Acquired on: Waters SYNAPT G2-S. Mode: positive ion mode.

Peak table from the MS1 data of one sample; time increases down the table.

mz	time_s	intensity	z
445.234	245	1.5e3	-
740.074	245	1.4e3	-
692.152	245	1.3e3	-
687.311	245	1.2e3	-
563.219	250	5.7e3	1
166.072	250	4.0e3	-
548.273	250	4.0e3	-
726.097	250	3.5e3	-
280.095	250	3.4e3	-
458.471	250	2.7e3	-
153.139	250	2.6e3	-
634.194	250	2.3e3	-
628.176	250	1.6e3	-
515.536	250	1.5e3	-
550.384	250	1.3e3	-
540.365	250	1.2e3	-
306.306	250	9.8e2	-
500.283	254	2.5e3	-
519.234	254	1.4e3	-
212.237	254	1.4e3	-
414.268	254	1.3e3	-
227.142	259	6.5e3	1
254.117	259	4.7e3	-
540.279	259	4.5e3	-
183.117	259	2.8e3	-
352.157	259	2.8e3	-
483.275	259	2.5e3	-
293.226	259	2.3e3	-
179.085	259	1.8e3	-
128.062	259	1.7e3	-
141.070	259	1.6e3	-
185.132	259	1.6e3	-
223.148	259	1.6e3	-
366.171	259	1.6e3	-
241.158	259	1.5e3	-
368.188	259	1.5e3	-
171.116	259	1.5e3	-
229.158	259	1.4e3	-
197.131	259	1.3e3	-
241.195	259	1.1e3	-
142.077	259	1.1e3	-
181.101	259	9.9e2	-
360.273	263	4.5e3	-
483.282	263	2.2e3	-
395.254	263	1.9e3	-
157.101	263	1.9e3	-
309.257	263	1.2e3	-
690.281	268	4.5e3	-
137.319	268	3.4e3	-
198.967	268	3.4e3	-
779.147	268	3.2e3	-
135.067	268	2.6e3	-
174.993	268	1.8e3	-
731.131	268	1.6e3	-
358.257	268	1.1e3	-
311.031	271	5.8e3	-
705.130	271	2.7e3	1
780.148	271	2.7e3	-
137.330	271	2.3e3	-
634.252	271	2.0e3	-
219.036	271	1.9e3	-
557.250	271	1.5e3	-
137.364	271	1.5e3	-
200.965	271	1.5e3	-
137.299	275	3.8e3	-
212.957	275	2.5e3	-
181.009	275	1.6e3	-
701.410	275	1.6e3	-
196.984	275	1.4e3	-
137.279	275	1.3e3	-
309.048	280	7.0e3	-
381.250	280	4.8e3	1
293.074	280	3.4e3	-
271.092	280	2.6e3	-
122.024	280	2.5e3	-
409.281	280	2.2e3	-
365.277	280	1.3e3	-
528.307	280	9.6e2	-
782.146	280	8.9e2	-
592.261	284	5.0e3	1
116.107	284	4.1e3	-
240.268	284	3.0e3	-
311.236	284	2.8e3	-
175.001	284	1.7e3	-
291.049	284	1.6e3	-
630.219	284	1.3e3	-
460.279	284	9.1e2	-
430.387	284	8.8e2	-
385.272	288	7.5e3	1
762.211	288	1.7e3	-
500.276	288	1.6e3	-
388.304	288	1.2e3	-
600.504	288	7.1e2	-
106.050	292	3.6e3	-
324.325	292	3.0e3	-
343.295	292	2.6e3	-
465.237	292	2.0e3	-
568.262	292	1.8e3	-
125.107	292	1.6e3	-
354.299	292	1.5e3	-
371.227	292	1.4e3	-
402.357	292	1.2e3	-
369.383	292	9.9e2	-
415.252	292	9.4e2	-
177.112	292	8.7e2	-
415.322	292	8.4e2	-
268.263	297	6.2e3	-
584.237	297	2.8e3	-
836.237	297	2.5e3	-
640.401	297	1.7e3	-
115.054	297	1.4e3	-
196.112	297	1.4e3	-
254.118	297	1.2e3	-
133.086	297	1.2e3	-
483.278	297	1.0e3	-
552.327	297	6.1e2	-
563.264	301	6.4e3	-
564.267	301	5.2e3	1
528.271	301	4.9e3	1
336.070	301	2.4e3	-
149.046	301	2.3e3	-
298.115	301	1.9e3	-
476.305	301	1.2e3	-
212.200	301	1.1e3	-
243.134	301	1.1e3	-
214.253	301	9.6e2	-
152.057	304	6.3e3	-
253.117	304	3.6e3	-
137.064	304	3.3e3	-
310.201	304	3.0e3	-
243.944	304	2.0e3	-
252.109	304	1.8e3	-
206.117	304	1.6e3	-
225.124	304	1.6e3	-
343.263	304	1.5e3	-
540.364	304	1.2e3	-
201.163	304	9.7e2	-
147.117	304	9.4e2	-
213.124	304	9.3e2	-
201.112	304	8.3e2	-
549.484	304	8.1e2	-
758.566	309	5.8e3	-
194.067	309	4.9e3	-
353.247	309	4.9e3	-
314.149	309	4.8e3	-
165.065	309	4.8e3	-
627.292	309	4.0e3	-
113.035	309	3.2e3	-
137.095	309	3.2e3	-
786.597	309	3.0e3	-
371.256	309	3.0e3	-
347.185	309	2.5e3	-
574.349	309	2.4e3	1
632.402	309	2.2e3	-
297.217	309	2.2e3	-
551.501	309	1.8e3	-
512.332	309	1.7e3	-
416.301	309	1.6e3	-
664.455	309	1.6e3	-
357.067	309	1.5e3	-
226.144	309	1.5e3	-
751.239	309	1.4e3	-
406.294	309	1.4e3	-
173.132	309	1.4e3	-
152.107	309	1.4e3	-
294.207	309	1.3e3	-
427.389	309	1.3e3	-
119.086	309	1.2e3	-
207.032	309	1.2e3	-
175.147	309	1.1e3	-
837.236	309	1.0e3	-
252.196	309	9.1e2	-
221.137	309	8.0e2	-
631.345	313	2.9e3	-
296.294	313	2.8e3	-
429.087	313	2.5e3	1
252.171	313	2.4e3	-
687.313	313	2.3e3	-
181.170	313	1.9e3	-
666.384	313	1.8e3	-
503.106	313	1.5e3	-
131.086	313	1.2e3	-
145.101	313	1.2e3	-
342.018	313	1.2e3	-
325.212	313	1.1e3	-
133.101	313	1.1e3	-
112.050	313	1.0e3	-
109.101	313	7.3e2	-
560.309	318	7.1e3	-
287.236	318	6.2e3	-
761.218	318	5.6e3	-
363.287	318	5.4e3	-
421.270	318	5.1e3	-
582.294	318	4.8e3	-
688.343	318	4.4e3	1
544.265	318	4.3e3	-
155.010	318	4.1e3	-
330.227	318	4.1e3	-
335.073	318	4.1e3	-
441.239	318	3.7e3	1
429.319	318	3.5e3	-
751.229	318	3.1e3	1
334.085	318	3.1e3	-
601.331	318	2.1e3	-
100.076	318	1.8e3	-
258.182	318	1.4e3	-
205.065	318	1.3e3	-
241.193	318	7.2e2	-
166.134	322	6.2e3	-
677.244	322	6.1e3	-
221.059	322	5.3e3	-
317.063	322	5.2e3	-
266.234	322	4.1e3	-
664.343	322	3.7e3	1
155.974	322	3.6e3	-
644.374	322	3.4e3	-
393.157	322	2.8e3	-
522.279	322	2.6e3	-
309.048	322	2.3e3	-
139.123	322	2.1e3	-
114.948	322	2.0e3	-
580.302	322	1.3e3	-
123.092	322	1.2e3	-
203.179	322	1.1e3	-
619.160	322	1.0e3	-
637.271	326	7.0e3	1
721.504	326	5.9e3	-
381.250	326	4.3e3	-
536.237	326	3.2e3	-
318.226	326	3.2e3	-
642.359	326	2.2e3	-
520.266	326	2.1e3	-
409.280	326	2.0e3	-
258.170	326	2.0e3	-
236.165	326	1.6e3	-
327.200	326	1.5e3	-
371.326	326	1.3e3	-
265.154	326	1.1e3	-
368.424	326	1.1e3	-
608.386	326	1.1e3	-
237.196	326	1.1e3	-
430.388	326	8.6e2	-
283.174	326	7.8e2	-
327.289	330	3.6e3	-
601.276	330	3.3e3	-
258.279	330	2.7e3	-
308.185	330	2.5e3	1
323.196	330	2.4e3	1
633.355	330	2.3e3	-
406.378	330	1.9e3	-
135.091	330	1.9e3	-
359.257	330	1.6e3	-
752.234	330	1.5e3	-
346.309	330	1.4e3	-
170.165	330	1.2e3	-
487.505	330	8.0e2	-
616.344	334	6.2e3	-
337.273	334	5.6e3	-
561.281	334	3.4e3	-
249.134	334	3.0e3	-
374.253	334	2.9e3	-
762.218	334	2.4e3	1
334.337	334	2.2e3	-
173.092	334	1.9e3	-
348.325	334	1.4e3	-
167.154	334	1.3e3	-
263.139	334	1.1e3	-
659.410	334	8.9e2	-
237.231	334	6.1e2	-
103.956	334	5.6e2	-
230.248	339	4.2e3	-
579.291	339	4.0e3	-
635.256	339	3.3e3	-
722.508	339	3.3e3	-
309.218	339	2.9e3	-
393.239	339	2.0e3	-
229.064	339	1.6e3	-
224.128	339	1.4e3	-
184.181	339	1.3e3	-
111.092	339	1.3e3	-
198.160	339	9.6e2	-
170.129	339	9.5e2	-
305.185	339	9.0e2	-
413.304	339	8.8e2	-
538.161	339	7.1e2	-
124.087	339	7.0e2	-
135.119	339	6.7e2	-
125.108	342	4.9e3	-
633.239	342	4.7e3	-
361.365	342	3.0e3	-
402.286	342	9.8e2	-
120.081	347	2.9e3	-
326.378	347	2.2e3	-
155.082	347	2.1e3	-
304.175	347	1.8e3	-
125.071	347	1.1e3	-
388.393	347	8.2e2	-
266.999	347	6.3e2	-
335.067	351	6.5e3	-
295.074	351	5.5e3	-
271.074	351	5.1e3	-
166.032	351	4.6e3	-
225.069	351	3.5e3	-
253.065	351	1.9e3	-
149.024	351	1.2e3	-
161.108	351	1.1e3	-
459.474	351	9.9e2	-
516.246	351	8.4e2	-
114.893	351	7.6e2	-
149.060	351	7.5e2	-
331.208	351	7.4e2	-
239.149	351	7.0e2	-
237.162	351	6.5e2	-
689.197	351	5.3e2	-
399.249	351	5.2e2	-
322.212	355	2.2e3	-
384.167	355	1.6e3	-
112.896	355	1.4e3	-
182.190	355	1.3e3	-
428.192	355	1.2e3	-
256.964	355	8.5e2	-
217.104	359	1.8e3	-
181.171	359	1.7e3	-
422.123	359	1.6e3	-
144.102	359	6.6e2	-
527.245	359	6.5e2	-
190.144	359	4.9e2	-
164.057	363	7.4e3	-
246.124	363	4.8e3	-
200.176	363	4.4e3	-
266.139	363	3.5e3	-
412.285	363	3.0e3	1
365.157	363	1.7e3	-
261.130	363	1.6e3	-
141.067	363	1.3e3	-
570.246	363	1.2e3	-
479.265	363	1.2e3	-
461.255	363	1.1e3	-
382.179	363	9.4e2	-
185.045	363	8.6e2	-
385.272	368	5.4e3	-
244.154	368	4.2e3	-
642.150	368	4.1e3	1
231.086	368	3.3e3	-
129.055	368	2.1e3	-
116.071	368	1.4e3	-
261.127	368	1.4e3	-
547.355	368	1.3e3	-
147.065	368	1.2e3	-
567.326	368	1.1e3	-
233.078	368	1.0e3	-
439.194	368	7.0e2	-
489.285	368	6.1e2	-
528.270	371	6.1e3	-
592.262	371	6.1e3	-
548.293	371	5.8e3	-
564.268	371	5.4e3	-
584.235	371	5.3e3	-
106.050	371	3.6e3	-
568.263	371	3.6e3	-
664.267	371	3.5e3	-
441.238	371	3.0e3	-
311.237	371	2.5e3	-
465.239	371	2.5e3	-
127.123	371	1.7e3	-
781.147	371	1.1e3	-
705.129	371	9.5e2	-
629.311	371	8.3e2	-
273.169	371	8.1e2	-
585.281	376	7.4e3	1
269.226	376	7.2e3	-
681.239	376	5.2e3	-
645.294	376	5.0e3	-
677.243	376	4.2e3	-
287.236	376	4.2e3	-
317.063	376	2.7e3	-
421.271	376	2.7e3	-
544.267	376	2.5e3	-
335.072	376	2.1e3	-
363.287	376	1.9e3	-
137.267	376	1.5e3	-
697.217	376	1.4e3	-
307.202	376	1.1e3	-
359.257	376	8.5e2	-
707.128	376	5.9e2	-
181.009	376	5.1e2	-
120.020	380	7.2e3	-
581.306	380	6.7e3	-
235.014	380	6.2e3	-
422.101	380	5.5e3	-
563.296	380	5.3e3	-
635.135	380	4.4e3	-
575.122	380	3.6e3	-
327.141	380	3.5e3	-
153.041	380	3.4e3	-
637.270	380	3.1e3	-
597.105	380	2.8e3	-
581.130	380	2.7e3	-
651.034	380	2.7e3	-
633.355	380	2.1e3	-
